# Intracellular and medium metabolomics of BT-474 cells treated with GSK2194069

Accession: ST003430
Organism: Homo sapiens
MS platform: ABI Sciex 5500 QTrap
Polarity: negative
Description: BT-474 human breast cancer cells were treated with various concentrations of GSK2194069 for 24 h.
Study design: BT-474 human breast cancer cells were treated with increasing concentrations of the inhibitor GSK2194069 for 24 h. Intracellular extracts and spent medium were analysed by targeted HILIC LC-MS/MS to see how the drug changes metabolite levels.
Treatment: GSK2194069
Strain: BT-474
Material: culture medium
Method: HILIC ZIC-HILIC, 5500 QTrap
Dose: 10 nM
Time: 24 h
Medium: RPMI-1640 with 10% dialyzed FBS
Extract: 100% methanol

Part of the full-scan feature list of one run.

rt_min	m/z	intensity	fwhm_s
0.86	269.249	1.7e3	8
1.34	253.217	2.5e4	12
1.36	255.230	2.4e5	13
1.37	269.249	1.3e4	13
1.37	227.202	1.1e4	12
1.39	93.035	4.0e3	8
1.64	78.960	3.1e2	8
1.74	93.035	2.4e6	5
1.74	195.045	1.6e6	5
1.84	78.960	3.1e2	9
2.46	93.035	1.4e5	12
2.46	195.045	9.3e4	13
2.48	87.009	4.9e2	8
2.48	78.960	1.6e2	6
2.65	88.052	1.9e5	8
2.68	73.030	8.7e4	9
2.68	78.960	2.3e2	15
3.10	78.960	2.3e2	6
3.19	71.014	3.8e5	12
3.19	87.009	2.4e5	12
3.23	73.030	7.1e4	18
3.23	93.035	4.0e2	8
3.69	78.960	1.6e2	9
3.78	147.045	7.7e5	12
3.82	44.998	9.6e5	120
3.82	87.009	8.1e2	16
4.02	78.960	2.3e2	5
4.12	78.960	4.9e2	5
4.23	78.960	3.1e2	4
4.42	78.960	4.3e2	9
4.62	408.011	6.7e1	6
4.77	78.960	4.9e2	13
4.82	78.960	4.9e2	3
4.98	120.012	4.2e4	18
4.99	408.011	1.2e2	7
5.03	78.960	4.9e2	6
5.27	78.960	5.9e2	4
5.38	78.960	7.9e2	5
5.50	78.960	6.9e2	5
5.50	78.960	6.1e2	6
